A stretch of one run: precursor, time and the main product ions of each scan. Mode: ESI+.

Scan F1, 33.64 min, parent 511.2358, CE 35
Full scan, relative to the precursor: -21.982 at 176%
mz	height
349.2240	100.00
350.2617	11.22
391.2733	2.22

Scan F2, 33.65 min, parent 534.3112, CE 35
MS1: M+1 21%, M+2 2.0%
mz	height
177.0209	2.82
221.1934	2.08
327.2729	80.62
328.2891	100.00

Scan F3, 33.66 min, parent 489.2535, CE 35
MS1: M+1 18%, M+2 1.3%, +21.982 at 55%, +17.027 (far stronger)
mz	height
165.1355	3.64
177.0423	2.18
183.0014	3.00
210.9762	4.43
219.1495	2.09
241.2117	2.63
272.2208	2.98
273.1980	4.49
290.7316	4.00
303.7830	3.84
308.8715	6.62
327.0110	11.78
329.1821	2.54
344.9388	5.62
354.9351	3.29
357.0945	11.71
359.2082	4.87
371.2120	2.08
373.1163	4.74
389.1774	6.26
397.1910	2.23
401.1029	3.56
416.9602	2.68
427.1536	3.59
431.3171	15.78
435.1543	5.20
443.3199	26.93
445.2667	100.00
453.1657	10.51
471.2151	18.49

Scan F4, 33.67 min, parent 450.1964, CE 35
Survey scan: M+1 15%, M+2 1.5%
mz	height
133.0230	7.08
144.9673	100.00
146.0161	72.22
162.8335	26.90
163.9367	27.86
175.1106	11.64
180.9850	8.17
187.0747	8.42
188.1260	9.73
205.0414	18.40
206.0040	12.85
216.9975	53.37
218.0083	95.80
229.1643	10.44
229.9906	13.51
234.8819	65.77
235.9873	98.97
241.8421	7.05
247.1400	12.65
248.1634	24.99
252.0238	9.23
252.9619	39.94
253.8125	40.77
258.8065	33.20
259.9518	19.14
264.9905	22.91
266.0004	29.05
271.7020	22.22
289.0602	7.44
294.9059	42.02
295.9995	36.33
301.0740	54.98
301.9966	59.77
319.0747	20.14
407.1139	10.05
433.4120	73.29

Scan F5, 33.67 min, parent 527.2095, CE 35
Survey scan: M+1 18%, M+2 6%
mz	height
289.2335	2.79
365.3039	19.58
366.3557	13.61
387.2114	3.11
452.1830	5.03
454.1902	14.38
463.0685	100.00
463.7808	3.05
490.0068	2.25
509.8245	9.81
510.4944	8.37
516.0887	4.10
518.7859	8.69
519.3994	29.17

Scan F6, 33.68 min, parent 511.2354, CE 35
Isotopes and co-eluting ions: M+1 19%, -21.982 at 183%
mz	height
349.2402	100.00
350.3255	12.03

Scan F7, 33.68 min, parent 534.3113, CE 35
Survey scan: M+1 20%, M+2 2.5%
mz	height
176.9849	3.57
327.2280	100.00
328.1923	84.18
339.1990	2.00

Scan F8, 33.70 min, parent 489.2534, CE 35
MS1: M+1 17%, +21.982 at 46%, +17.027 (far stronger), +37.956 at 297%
mz	height
164.8166	4.88
183.0826	3.05
209.1356	2.25
224.9869	7.34
227.9390	2.23
252.7785	3.66
273.1170	2.64
289.3453	11.35
309.3217	9.74
327.1401	28.88
335.3863	4.29
355.1197	5.22
357.3792	11.91
359.1063	7.57
388.1185	2.56
389.0140	6.87
390.2401	3.47
395.3344	4.53
427.2903	2.02
431.3409	6.82
433.7394	7.07
443.2130	12.79
444.1436	2.44
445.2658	100.00
453.1636	2.64
467.6866	4.68
471.0391	28.66

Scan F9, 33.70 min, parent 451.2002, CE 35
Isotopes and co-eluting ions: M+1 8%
mz	height
144.9880	100.00
146.0264	52.15
163.8203	25.51
174.9776	8.73
175.9685	6.34
180.9069	14.69
187.0243	5.38
188.2105	5.65
200.0048	5.95
205.0222	11.46
206.0206	15.09
217.0199	57.96
218.0906	64.79
230.0340	10.71
235.0250	66.85
236.0639	95.12
247.0454	6.80
248.0860	13.13
258.7717	33.64
259.8617	20.91
265.0704	10.89
266.1205	28.44
270.2366	10.60
271.2174	12.47
271.9931	12.65
294.8437	31.40
296.0823	32.30
300.8471	42.80
301.8712	47.68
319.1856	10.81
325.8525	5.51
345.4143	6.04
407.1952	6.70
415.2534	11.06
433.1819	28.03
434.0426	30.08

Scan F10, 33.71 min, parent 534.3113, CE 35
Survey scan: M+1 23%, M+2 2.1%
mz	height
176.9735	2.54
327.1664	70.12
328.1531	100.00

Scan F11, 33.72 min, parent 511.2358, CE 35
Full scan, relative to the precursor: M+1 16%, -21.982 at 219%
mz	height
349.2626	100.00
350.3267	9.31
391.1885	2.09

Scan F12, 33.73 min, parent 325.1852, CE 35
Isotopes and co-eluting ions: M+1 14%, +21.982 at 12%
mz	height
163.0847	6.32
212.1693	2.42
268.1560	80.32
269.2018	100.00
283.0778	2.23
297.0723	2.21
307.2095	5.06

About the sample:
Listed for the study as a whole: Petroselinum crispum, blank sample
MS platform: LTQ-FT (Thermo Fisher Scientific)
Run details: cultivar: Paramount; organism: Petroselinum crispum; treatment: greenhouse grown, 15N labeled; tissue: shoot
Data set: LC-MS analysis of parsley
